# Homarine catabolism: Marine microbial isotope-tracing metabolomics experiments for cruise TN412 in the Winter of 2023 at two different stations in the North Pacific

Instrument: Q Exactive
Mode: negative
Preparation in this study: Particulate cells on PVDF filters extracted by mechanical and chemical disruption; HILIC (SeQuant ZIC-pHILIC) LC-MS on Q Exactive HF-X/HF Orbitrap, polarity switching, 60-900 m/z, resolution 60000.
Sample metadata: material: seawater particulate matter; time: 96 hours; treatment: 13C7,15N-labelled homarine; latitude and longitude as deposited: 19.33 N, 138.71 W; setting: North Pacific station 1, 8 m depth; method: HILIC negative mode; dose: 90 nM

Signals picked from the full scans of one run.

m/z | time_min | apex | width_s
312.012 | 0.61 | 5.7e4 | 36
211.278 | 0.61 | 4.5e4 | 16
227.105 | 0.62 | 1.2e5 | 15
160.087 | 0.62 | 4.2e4 | 13
89.013 | 0.64 | 2.8e5 | 33
216.089 | 0.64 | 2.2e5 | 28
185.083 | 0.64 | 2.2e5 | 33
174.078 | 0.64 | 2.1e5 | 50
156.056 | 0.64 | 1.8e5 | 22
225.089 | 0.64 | 1.8e5 | 48
158.072 | 0.64 | 1.6e5 | 49
142.040 | 0.64 | 1.5e5 | 7
196.062 | 0.64 | 1.3e5 | 10
237.089 | 0.64 | 1.0e5 | 7
215.105 | 0.64 | 7.4e4 | 33
158.055 | 0.64 | 7.1e4 | 24
170.072 | 0.64 | 6.6e4 | 25
182.047 | 0.64 | 6.5e4 | 44
226.073 | 0.64 | 6.1e4 | 25
266.116 | 0.64 | 6.0e4 | 29
240.100 | 0.64 | 5.3e4 | 12
186.067 | 0.64 | 4.2e4 | 5
129.055 | 0.65 | 5.2e4 | 16
293.176 | 0.65 | 5.1e4 | 18
118.926 | 0.65 | 4.8e4 | 17
214.109 | 0.65 | 4.6e4 | 7
61.036 | 0.69 | 7.7e4 | 68
134.054 | 0.69 | 6.2e4 | 34
149.071 | 0.69 | 4.4e4 | 18
122.071 | 0.70 | 1.4e5 | 22
199.062 | 0.70 | 6.3e4 | 36
239.105 | 0.75 | 1.0e5 | 29
193.073 | 0.75 | 8.3e4 | 13
61.004 | 0.75 | 5.2e4 | 8
139.062 | 0.75 | 4.6e4 | 8
61.017 | 0.76 | 2.2e5 | 6
164.082 | 0.76 | 1.4e5 | 29
212.876 | 0.76 | 4.7e4 | 16
99.044 | 0.76 | 4.2e4 | 10
224.094 | 0.78 | 6.8e4 | 19
124.059 | 0.78 | 5.0e4 | 7
189.089 | 0.79 | 8.8e4 | 31
66.017 | 0.79 | 5.8e4 | 7
132.039 | 0.79 | 5.7e4 | 12
160.070 | 0.79 | 5.5e4 | 25
185.046 | 0.79 | 4.8e4 | 10
157.011 | 0.79 | 4.7e4 | 10
217.084 | 0.79 | 4.4e4 | 20
61.115 | 0.81 | 1.7e5 | 30
188.082 | 0.81 | 4.9e4 | 15
117.091 | 0.82 | 1.1e5 | 65
172.051 | 0.82 | 5.7e4 | 32
134.054 | 0.82 | 5.1e4 | 11
231.100 | 0.82 | 4.3e4 | 32
148.112 | 0.84 | 5.6e4 | 8
158.035 | 0.85 | 5.5e4 | 30
215.010 | 0.87 | 4.2e4 | 14
159.030 | 0.88 | 5.4e4 | 10
166.957 | 0.88 | 5.1e4 | 18
243.100 | 0.90 | 1.0e5 | 82
61.027 | 0.90 | 8.4e4 | 52
126.030 | 0.90 | 4.6e4 | 7
199.170 | 0.91 | 5.6e4 | 27
61.001 | 0.93 | 2.6e5 | 6
125.071 | 0.93 | 1.1e5 | 14
150.030 | 0.93 | 7.3e4 | 37
110.071 | 0.93 | 5.7e4 | 23
151.050 | 0.93 | 5.6e4 | 12
212.017 | 0.93 | 5.1e4 | 66
108.044 | 0.93 | 4.7e4 | 20
132.039 | 0.93 | 4.5e4 | 6
311.169 | 0.93 | 4.1e4 | 13
94.004 | 0.95 | 7.1e4 | 16
473.283 | 0.96 | 6.1e4 | 51
82.048 | 0.96 | 4.1e4 | 6
148.070 | 0.98 | 5.6e4 | 37
68.024 | 0.99 | 6.4e4 | 7
141.066 | 1.01 | 5.9e4 | 10
103.029 | 1.02 | 6.1e4 | 9
157.011 | 1.02 | 4.5e4 | 15
207.088 | 1.02 | 4.1e4 | 25
199.062 | 1.05 | 6.5e4 | 63
129.045 | 1.05 | 5.8e4 | 15
251.105 | 1.05 | 4.3e4 | 20
76.987 | 1.07 | 3.8e5 | 19
164.057 | 1.07 | 5.4e4 | 35
227.018 | 1.07 | 4.3e4 | 5
178.081 | 1.07 | 4.1e4 | 11
87.044 | 1.08 | 2.8e5 | 192
283.630 | 1.08 | 4.6e4 | 27
115.003 | 1.08 | 4.1e4 | 10
146.046 | 1.10 | 1.1e5 | 15
112.051 | 1.10 | 7.3e4 | 22
242.105 | 1.10 | 6.3e4 | 69
151.050 | 1.10 | 6.3e4 | 11
110.071 | 1.10 | 5.8e4 | 6
93.020 | 1.10 | 5.3e4 | 13
99.055 | 1.10 | 5.1e4 | 6
124.059 | 1.10 | 4.7e4 | 25
238.128 | 1.10 | 4.3e4 | 8
